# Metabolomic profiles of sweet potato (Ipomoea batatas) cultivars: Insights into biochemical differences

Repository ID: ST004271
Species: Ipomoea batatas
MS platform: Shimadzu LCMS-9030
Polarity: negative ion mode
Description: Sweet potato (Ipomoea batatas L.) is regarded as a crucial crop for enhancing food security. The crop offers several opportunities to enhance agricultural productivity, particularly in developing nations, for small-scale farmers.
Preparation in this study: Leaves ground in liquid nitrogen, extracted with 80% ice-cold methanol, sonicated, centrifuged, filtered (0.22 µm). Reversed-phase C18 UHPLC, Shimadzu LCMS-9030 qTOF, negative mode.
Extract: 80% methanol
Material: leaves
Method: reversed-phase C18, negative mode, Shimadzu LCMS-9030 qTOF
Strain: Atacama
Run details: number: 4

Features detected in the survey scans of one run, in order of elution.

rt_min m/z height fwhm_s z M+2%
1.48 354.5143 1.1e3 7 - -
1.49 746.1471 2.4e3 13 - -
1.49 354.4108 1.4e3 9 - -
1.49 353.0163 1.7e3 2 - -
1.49 710.1926 1.5e3 10 - -
1.49 179.0349 2.3e3 15 - -
1.50 452.0609 2.2e3 16 - -
1.50 715.1704 1.7e3 11 1 -
1.50 353.5789 1.4e3 2 - -
1.50 761.1021 3.0e3 15 - -
1.50 353.4582 2.3e3 11 - -
1.50 354.3449 1.7e3 3 - -
1.50 545.1159 1.2e3 15 - -
1.51 353.3298 1.8e3 5 - -
1.51 353.7663 1.5e3 4 - -
1.51 354.4578 1.3e3 12 - -
1.51 353.7003 1.4e3 1 3 -
1.51 433.0405 1.4e3 2 - -
1.51 719.1166 1.1e3 8 - -
1.51 353.4432 1.1e3 10 - -
1.52 772.0966 1.7e3 16 - -
1.52 353.4854 2.3e3 10 - -
1.52 353.3674 1.7e3 3 - -
1.52 353.7878 1.4e3 9 - -
1.52 354.3660 1.4e3 15 - -
1.52 354.3264 1.4e3 6 3 -
1.52 705.1690 1.2e3 13 - -
1.52 354.2772 1.2e3 16 - -
1.52 353.4296 1.1e3 10 - -
1.53 356.0983 2.9e3 15 - -
1.53 135.0449 1.6e3 16 - -
1.53 454.0159 1.4e3 16 - -
1.53 760.0965 3.7e3 15 - -
1.53 353.5551 2.1e3 10 - -
1.53 351.0729 1.7e3 17 - -
1.53 354.3021 1.4e3 15 - -
1.53 762.1051 1.1e3 10 - -
1.54 435.0701 1.1e3 14 - -
1.54 353.6004 2.0e3 10 - -
1.54 411.0469 1.8e3 24 - -
1.54 353.8336 1.6e3 4 - -
1.54 354.7199 1.1e3 12 - -
1.54 751.1484 2.6e3 16 - -
1.55 453.0132 4.3e3 18 - -
1.55 354.4326 1.6e3 9 - -
1.55 353.6571 1.6e3 2 - -
1.55 354.4838 1.3e3 12 - -
1.56 433.0442 1.3e3 6 - -
1.56 387.0005 1.4e3 12 - -
1.57 452.0059 2.1e3 19 - -
1.57 498.0091 1.1e3 17 - -
1.58 443.0581 2.2e3 21 1 -
1.59 354.4334 1.2e3 2 - -
1.60 353.5386 1.1e3 2 - -
1.60 178.9932 2.8e3 1 - -
1.61 691.1529 2.5e3 6 1 -
1.62 353.5625 1.2e3 1 - -
1.64 567.1139 1.4e3 2 - -
1.64 465.1256 1.1e3 7 - -
1.65 178.9936 1.5e3 2 - -
1.66 533.1516 1.0e3 2 - -
1.68 315.0726 1.8e3 10 - -
1.69 375.0312 2.6e3 8 - -
1.69 374.0373 1.1e3 7 - -
1.69 337.0566 1.2e3 7 - -
1.70 299.0776 2.4e3 7 - -
1.70 383.0624 1.9e3 7 - -
1.71 447.1150 3.2e3 11 - -
1.72 377.0839 1.7e3 8 - -
1.73 533.1467 1.6e3 4 - -
1.75 219.0510 3.2e3 12 - -
1.76 285.0617 2.1e3 10 - -
1.79 653.1777 1.3e3 9 - -
1.80 138.0274 1.2e3 10 - -
1.81 462.1342 1.3e3 14 - -
1.83 497.1072 1.4e3 15 - -
1.85 238.0721 1.1e3 8 - -
1.86 789.2109 1.6e3 19 - -
1.90 645.1454 1.7e3 8 - -
1.90 447.0526 1.1e3 11 - -
1.92 369.0366 2.2e3 8 - -
1.93 173.0453 4.0e3 12 - -
1.93 365.0071 1.8e3 1 - -
1.93 525.1239 1.3e3 11 - -
1.94 396.0550 1.7e3 10 - -
1.94 515.1419 1.7e3 11 - -
1.95 313.0834 1.6e3 10 - -
1.95 380.0674 2.2e3 14 1 -
1.98 361.1133 1.1e3 14 - -
1.99 504.1448 1.4e3 22 - -
2.00 433.0451 1.1e3 12 - -
2.02 343.1027 2.9e3 14 - -
2.02 334.0701 1.6e3 7 - -
2.04 344.1006 2.1e3 9 1 -
2.05 533.1316 2.2e3 19 - -
2.06 405.0596 2.2e3 13 - -
2.06 215.0329 1.1e3 11 - -
2.06 305.0702 1.1e3 13 - -
2.07 359.0778 1.8e3 14 - -
2.07 531.1317 1.2e3 1 - -
2.08 339.1302 2.9e3 12 - -
2.10 407.0595 1.6e3 15 - -
2.11 531.1281 1.6e3 2 - -
2.11 377.0651 2.2e3 10 - -
2.12 409.0756 1.8e3 17 - -
2.12 135.0448 1.4e3 16 - -
2.14 405.0860 1.1e3 5 - -
2.15 531.1266 1.8e3 3 - -
2.16 349.0596 1.3e3 9 - -
2.17 340.0759 2.6e3 12 - -
2.19 177.0192 1.6e3 11 - -
2.20 421.0753 1.9e3 14 - -
2.20 375.0700 4.3e3 15 - -
2.22 365.0515 1.5e3 11 - -
2.26 451.0603 1.2e3 13 - -
2.26 728.1989 1.1e3 15 - -
2.26 707.1839 1.5e3 12 1 -
2.27 452.0055 1.0e3 14 - -
2.27 727.1953 2.8e3 31 - -
2.27 471.1492 1.2e3 16 - -
2.28 723.1793 1.5e3 12 - -
2.29 493.0996 1.6e3 12 - -
2.32 377.0846 1.2e3 6 - -
2.32 307.0259 2.2e3 13 - -
2.33 404.1648 2.0e3 17 - -
2.33 427.0421 2.0e3 13 - -
2.33 761.1559 1.2e3 7 - -
2.33 208.0545 1.1e3 10 - -
2.34 391.0653 2.4e3 13 - -
2.34 468.0005 1.7e3 12 - -
2.35 739.1741 2.1e3 9 - -
2.35 120.9961 3.2e3 12 - -
2.35 497.0614 1.4e3 10 - -
2.36 467.0553 1.6e3 19 - -
2.37 415.0890 1.3e3 17 - -
2.37 740.1777 1.0e3 7 - -
2.37 655.1355 1.6e3 8 - -
2.39 459.0527 1.6e3 12 - -
2.41 327.0729 1.9e3 15 - -
2.42 377.0857 1.1e3 12 - -
2.43 332.0593 1.2e3 9 - -
2.44 299.0774 2.0e3 13 - -
2.44 367.0653 1.3e3 14 - -
2.46 153.0190 3.4e3 14 - -
2.47 511.1100 2.0e3 18 - -
2.47 355.1028 1.8e3 9 - -
2.49 313.0932 1.1e3 11 - -
2.49 705.1690 1.9e3 13 1 -
2.50 365.0628 1.1e3 7 - -
2.51 241.1082 1.5e3 12 - -
2.52 220.0613 1.8e3 12 - -
2.52 389.0885 1.4e3 11 - -
2.53 465.1046 1.5e3 12 - -
2.55 175.0610 2.1e3 10 - -
2.61 174.9559 1.3e3 24 - -
2.63 298.8074 1.1e3 26 - -
2.66 126.9046 3.9e3 98 - -
2.68 399.0940 1.6e3 17 - -
2.71 112.9852 1.5e3 13 - -
2.78 485.0921 1.8e3 12 - -
2.80 411.0912 2.2e3 13 - -
2.82 379.0802 1.1e3 6 - -
2.84 539.1166 1.5e3 12 - -
2.85 344.1071 2.0e3 14 - -
2.87 399.0473 1.0e3 6 - -
2.90 135.0111 2.2e3 2 - -
2.90 323.9576 1.6e3 7 - -
2.91 409.0757 4.3e3 8 - -
2.91 278.9599 1.1e3 6 - -
2.92 135.0155 1.9e3 2 - -
2.92 136.0482 2.1e3 9 - -
2.93 479.9768 1.1e3 5 - -
2.93 247.0222 3.2e3 6 - -
2.94 574.0431 1.1e3 5 - -
2.95 367.0645 3.6e3 7 - -
2.95 515.1414 2.5e3 25 - -
2.95 360.0811 1.4e3 5 - -
2.97 717.1667 3.0e3 9 - -
2.97 437.0434 1.6e3 10 - -
2.97 353.4372 1.1e3 2 - -
2.98 134.0370 1.4e3 8 - -
2.98 541.1174 3.3e3 5 - -
2.98 411.0471 2.4e3 11 - -
2.98 443.0583 2.0e3 5 - -
2.98 540.1208 1.0e3 5 - -
2.98 718.1698 1.2e3 10 1 -
2.99 343.0958 1.5e3 4 - -
2.99 707.3676 1.2e3 2 - -
2.99 586.0429 4.4e3 9 - -
2.99 542.1255 1.4e3 6 - -
3.00 697.1920 1.2e3 9 - -
3.01 587.0458 1.7e3 8 - -
3.01 391.0460 1.4e3 4 - -
3.01 707.7500 1.3e3 1 - -
3.01 473.0408 2.0e3 14 - -
3.01 707.7955 1.7e3 1 - -
3.01 696.1881 2.5e3 11 - -
3.01 533.1307 2.1e3 11 1 -
3.02 707.8369 2.2e3 2 - -
3.02 708.3738 1.7e3 2 - -
